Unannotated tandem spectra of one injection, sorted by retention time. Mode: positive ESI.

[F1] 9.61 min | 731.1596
117.094|19
133.098|12
166.128|17
186.115|9
215.160|10
331.232|12
447.288|14
485.056|9
569.378|9
716.814|12
726.443|9
729.182|14
729.521|14
731.166|100

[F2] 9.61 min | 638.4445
108.084|10
178.010|11
233.178|12
282.199|10
283.266|10
311.137|11
327.132|8
398.062|11
449.267|10
452.293|12
569.371|11
620.589|14
636.340|15
638.442|100

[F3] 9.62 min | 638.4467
81.034|11
217.101|15
236.241|12
257.082|9
283.265|41
305.144|10
309.209|14
344.211|16
580.311|10
604.375|10
635.393|13
635.433|14
635.983|24
638.444|100

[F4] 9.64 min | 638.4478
125.072|5
177.159|7
189.031|5
197.040|6
223.977|5
254.245|7
283.261|8
306.135|6
318.299|6
333.167|6
361.168|7
635.431|12
635.966|13
638.443|100

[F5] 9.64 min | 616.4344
227.926|40
229.920|44
245.933|42
247.936|32
290.925|41
329.954|30
331.955|53
393.967|65
413.970|47
455.988|34
475.994|55
540.006|61
558.017|78
616.436|100

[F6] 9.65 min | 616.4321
225.930|39
227.927|52
228.910|38
243.939|41
248.918|44
267.940|43
269.936|46
329.959|49
331.954|49
393.967|75
413.977|45
477.990|40
540.006|96
616.439|100

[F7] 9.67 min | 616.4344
212.916|47
227.926|33
228.910|33
267.941|43
287.948|64
290.927|36
331.960|32
351.960|34
393.972|48
455.990|42
475.994|41
540.007|100
558.020|63
616.439|78

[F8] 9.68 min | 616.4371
227.928|33
229.922|48
245.939|39
247.932|33
287.946|33
292.922|28
331.955|38
393.969|47
413.974|31
455.985|32
477.993|51
540.007|100
558.014|48
616.437|98

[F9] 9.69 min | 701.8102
87.044|16
108.088|10
115.075|13
138.067|10
297.112|15
339.895|10
371.733|10
416.941|10
437.783|10
505.336|10
665.286|10
680.792|10
699.591|11
701.812|100

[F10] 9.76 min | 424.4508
79.055|4
90.977|7
123.043|6
124.083|3
135.120|4
137.132|3
256.056|4
270.313|3
286.963|3
293.210|3
401.018|4
407.689|3
422.228|3
424.449|100

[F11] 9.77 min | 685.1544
130.080|63
375.143|56
378.252|66
425.322|56
458.411|56
590.755|54
627.876|86
662.091|51
681.353|53
681.460|100
682.017|66
682.126|54
683.288|69
683.572|64

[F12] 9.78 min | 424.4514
107.966|7
172.161|6
172.936|7
175.031|8
191.027|5
200.201|17
223.093|7
284.283|6
295.114|5
354.191|6
378.195|7
409.042|7
422.189|6
424.451|100

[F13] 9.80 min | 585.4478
137.055|3
190.909|6
211.120|3
249.115|4
261.110|5
270.147|3
351.969|4
352.945|3
368.811|3
423.931|3
529.402|4
558.017|14
583.369|5
585.451|100

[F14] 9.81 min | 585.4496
80.048|2
80.947|3
130.100|2
156.098|2
246.856|2
349.967|3
365.159|2
415.180|2
529.383|2
545.391|2
558.016|4
583.314|2
583.371|3
585.447|100

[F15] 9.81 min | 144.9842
103.954|5
121.966|100
123.963|6
131.961|64
133.961|5
144.981|38

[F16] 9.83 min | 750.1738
100.092|11
251.121|17
302.199|12
307.703|12
311.303|14
322.667|12
507.007|13
517.376|13
585.440|13
651.436|13
735.046|12
737.503|13
748.536|32
750.174|100

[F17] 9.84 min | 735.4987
85.093|11
99.081|11
173.076|15
219.130|11
310.154|11
336.730|11
705.469|12
732.013|15
732.527|31
733.008|14
733.311|11
733.518|14
733.996|13
735.497|100

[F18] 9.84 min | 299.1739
90.975|33
102.091|48
113.060|48
139.115|43
140.002|57
169.975|48
231.067|33
253.175|35
258.028|52
258.960|43
281.124|31
283.100|31
283.184|100
284.184|43

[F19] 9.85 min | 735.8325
99.083|8
117.080|10
195.148|10
224.168|9
228.821|12
282.924|9
287.195|9
307.704|9
367.185|9
389.237|9
515.375|8
709.428|9
734.250|10
735.838|100

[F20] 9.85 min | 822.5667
176.135|8
409.293|10
409.756|8
564.382|9
583.391|9
610.080|8
818.539|8
819.113|12
819.547|11
819.599|26
820.119|27
820.640|14
820.912|10
822.568|100

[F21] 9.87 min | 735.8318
157.107|8
173.030|9
173.075|10
186.122|8
267.171|9
525.352|9
688.853|8
721.168|10
732.576|8
732.732|9
733.029|12
734.009|9
734.183|10
735.837|100

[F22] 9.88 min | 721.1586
175.118|27
215.155|35
235.146|20
354.216|20
389.264|35
438.278|25
479.794|21
493.999|28
571.044|25
717.732|42
717.974|28
718.502|31
719.494|60
721.157|100

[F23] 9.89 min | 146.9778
117.965|8
120.081|4
121.952|4
123.964|100
131.959|7
133.959|93
134.951|7
146.979|41

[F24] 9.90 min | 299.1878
137.152|89
170.030|71
193.004|49
216.044|63
241.069|51
241.099|80
251.090|100
253.178|54
297.115|66

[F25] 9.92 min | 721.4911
111.080|9
175.124|12
267.181|12
307.700|8
351.733|8
383.272|9
717.474|9
717.733|25
718.486|18
718.642|9
719.161|9
719.496|17
719.834|9
721.494|100

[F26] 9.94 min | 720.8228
157.124|14
175.129|15
286.855|15
291.191|15
336.973|14
365.747|13
372.741|12
424.034|16
476.844|12
531.356|15
680.712|13
717.034|14
718.490|18
720.830|100

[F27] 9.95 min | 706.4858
108.083|24
117.088|13
166.126|19
261.707|11
302.202|12
351.725|17
372.248|13
381.251|18
447.298|14
652.423|13
699.478|12
703.209|13
704.516|17
706.480|100

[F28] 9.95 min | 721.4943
281.849|14
305.879|10
336.732|8
435.955|9
555.889|9
601.409|9
623.080|10
642.947|8
690.525|10
710.471|8
718.525|8
718.811|9
719.509|19
721.495|100

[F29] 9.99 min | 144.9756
121.966|100
131.960|68
133.957|10

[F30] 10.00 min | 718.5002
189.018|22
215.147|22
247.828|27
320.893|24
331.080|26
381.249|22
454.972|24
468.980|24
612.417|28
647.431|25
678.053|26
714.820|31
715.593|34
718.492|100

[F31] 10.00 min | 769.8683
99.044|10
115.076|9
185.133|10
186.130|11
242.138|17
263.124|13
264.182|11
305.212|12
475.303|9
478.232|10
733.301|10
745.518|11
766.007|10
769.858|100

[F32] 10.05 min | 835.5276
173.078|100
174.084|6
269.110|6
302.206|7
336.723|6
584.035|10
753.007|6
769.029|11
832.226|6
832.903|9
833.219|11
833.372|10
833.585|11
833.837|6

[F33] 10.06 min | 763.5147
101.070|100
247.836|17
421.289|6
505.331|6
548.885|8
597.176|6
603.424|5
607.411|7
706.482|15
706.814|11
724.754|7
759.502|11
760.779|6
761.072|7

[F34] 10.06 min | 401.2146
115.963|7
147.119|8
222.016|12
262.052|7
265.028|6
265.139|7
278.085|16
299.970|6
325.153|12
352.685|27
353.676|17
354.183|8
389.713|6
399.310|100

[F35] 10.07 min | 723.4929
439.206|5
495.266|6
551.332|4
607.389|5
663.454|20
664.460|8
685.436|100
686.442|35
687.443|4
720.824|5
721.159|5

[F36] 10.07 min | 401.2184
83.001|13
115.961|18
180.986|11
264.046|13
278.075|14
291.079|20
324.658|12
348.999|17
352.683|64
353.184|25
353.673|20
367.997|19
377.999|17
399.307|100

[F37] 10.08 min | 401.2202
148.123|7
253.105|7
278.095|11
283.283|11
346.192|9
352.686|24
353.174|19
353.682|12
367.996|15
378.000|7
380.694|9
389.704|9
390.225|11
399.306|100

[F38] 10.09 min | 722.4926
439.199|14
495.269|7
496.272|4
551.330|11
607.393|8
663.457|30
664.456|7
685.437|100
686.440|25
719.002|4
720.819|14

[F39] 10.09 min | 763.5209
101.071|100
234.151|10
286.870|9
294.167|10
437.273|10
453.074|10
673.886|9
706.151|11
725.003|13
741.221|9
759.459|11
760.019|11
761.523|10
763.525|13

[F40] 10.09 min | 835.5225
173.079|100
174.080|11
206.143|4
323.192|5
409.778|6
453.343|5
497.812|4
504.329|5
580.328|4
797.543|5
832.599|4
832.895|7
833.581|9
833.900|12

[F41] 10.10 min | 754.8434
157.133|21
179.109|23
220.979|19
361.246|19
489.332|21
710.482|22
719.023|24
741.723|19
742.384|21
749.658|21
752.604|22
753.012|48
753.274|83
754.841|100

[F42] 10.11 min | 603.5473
137.093|5
167.141|7
178.900|5
182.082|6
217.097|5
223.095|5
281.853|6
373.243|5
385.168|7
429.093|6
467.305|8
519.168|6
601.277|10
603.544|100

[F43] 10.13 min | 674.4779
320.887|13
435.296|12
439.221|13
454.980|12
467.307|13
467.825|12
498.021|13
603.518|17
611.024|16
671.796|13
671.999|20
672.341|12
672.493|18
674.474|100

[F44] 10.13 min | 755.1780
131.076|10
540.351|11
675.473|9
684.946|10
714.493|10
718.486|10
738.524|10
752.022|8
752.531|11
753.022|20
753.267|29
753.391|11
753.513|17
755.180|100

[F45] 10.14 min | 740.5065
242.249|11
401.253|10
430.309|12
447.290|11
467.304|11
636.407|11
643.844|11
735.707|12
737.527|12
737.874|10
738.511|39
738.751|40
738.859|18
740.510|100

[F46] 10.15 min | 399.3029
76.928|5
117.958|5
125.959|6
131.093|5
133.974|5
137.065|6
179.988|5
307.983|6
331.110|6
352.677|10
397.182|7
397.274|11
397.334|9
399.305|100

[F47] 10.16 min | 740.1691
161.058|14
175.113|15
247.835|14
258.182|19
311.187|24
312.148|16
624.730|16
685.424|17
724.307|19
737.399|23
738.003|25
738.193|25
738.509|47
740.177|100

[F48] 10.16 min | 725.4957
245.791|11
360.757|12
551.335|15
574.400|19
679.483|15
680.458|12
685.433|100
686.444|61
687.447|14
709.469|13
721.722|13
722.480|22
723.506|14
725.494|64

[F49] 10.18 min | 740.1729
117.092|16
273.188|14
325.221|19
359.242|13
479.312|13
487.333|15
563.382|18
653.223|12
661.380|15
721.477|15
737.477|25
738.044|21
738.523|36
740.163|100

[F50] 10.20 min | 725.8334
255.178|10
293.866|9
360.262|10
411.264|12
678.408|11
685.435|96
686.446|55
687.434|10
723.494|17
723.847|11
723.987|26
724.130|12
724.250|34
725.831|100

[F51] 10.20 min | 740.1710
244.163|20
325.215|21
341.800|22
363.912|20
389.250|19
525.833|18
593.716|23
708.001|22
729.018|21
735.085|21
736.182|21
737.526|32
738.514|100
740.162|44

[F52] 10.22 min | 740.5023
87.047|16
194.119|14
233.169|12
264.180|15
351.886|11
380.208|11
409.274|11
680.808|15
737.496|21
737.763|21
738.511|38
738.758|35
738.827|12
740.506|100

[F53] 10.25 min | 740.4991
261.135|10
313.203|15
407.265|10
431.283|17
511.251|10
516.361|10
518.852|11
710.254|14
723.993|11
737.363|10
737.524|12
738.505|21
738.759|21
740.509|100

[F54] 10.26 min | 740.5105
117.092|13
185.119|7
217.071|8
217.105|10
438.296|12
452.295|12
505.342|11
716.227|10
737.495|8
738.503|31
738.614|9
738.750|27
738.839|10
740.506|100

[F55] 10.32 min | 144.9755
121.964|89
123.962|8
131.960|100
132.970|5
133.960|11

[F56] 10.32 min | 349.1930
181.047|85
193.879|67
233.874|67
263.114|61
281.045|82
281.082|55
281.125|48
288.985|64
291.154|55
303.231|100
331.153|55
347.158|58
347.211|70

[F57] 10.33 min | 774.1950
242.986|9
248.110|9
273.195|12
281.850|9
426.301|11
468.829|9
569.388|8
597.395|8
629.320|9
736.258|8
772.179|14
772.527|12
772.620|11
774.190|100

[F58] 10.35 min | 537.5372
193.091|8
209.076|13
253.255|9
279.091|13
281.298|23
282.280|100
283.288|26
299.306|9
300.303|14
318.773|14
400.809|11
471.795|8
503.856|10
537.539|54

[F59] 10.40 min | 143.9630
121.967|100
131.961|47

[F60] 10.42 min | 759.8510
101.069|25
102.099|12
217.100|16
312.389|14
467.314|19
681.255|19
756.336|12
757.250|19
757.517|24
757.611|14
757.882|15
758.196|30
758.331|12
759.862|100

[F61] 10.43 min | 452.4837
85.100|6
191.014|6
209.064|6
217.024|6
223.093|5
231.141|6
232.876|7
235.090|6
283.127|5
305.124|7
323.135|7
325.126|5
450.481|7
452.483|100

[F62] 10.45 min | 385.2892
123.017|4
135.000|3
137.064|5
198.962|5
249.145|5
255.118|7
279.068|5
316.128|5
338.345|4
383.206|4
383.242|7
383.271|11
383.318|7
385.289|100

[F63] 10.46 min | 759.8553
101.071|12
117.091|9
214.135|11
566.672|9
573.759|9
684.060|9
684.857|9
718.010|9
741.551|9
756.521|13
756.980|10
757.352|8
757.404|17
759.851|100

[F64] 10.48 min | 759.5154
247.828|32
260.163|30
496.332|29
590.400|28
615.987|27
671.377|31
686.120|27
705.789|28
721.733|32
756.485|37
757.518|42
757.639|32
757.774|27
759.517|100

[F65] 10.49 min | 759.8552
101.071|23
173.078|21
179.073|16
295.087|13
615.781|13
620.424|15
677.943|15
756.649|16
757.160|23
757.449|13
757.515|20
757.763|39
758.010|15
759.848|100

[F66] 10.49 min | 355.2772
178.992|8
187.963|5
211.036|5
227.125|10
241.060|6
279.061|6
289.120|6
297.136|5
309.125|6
309.330|7
314.970|6
353.215|13
353.370|5
355.281|100
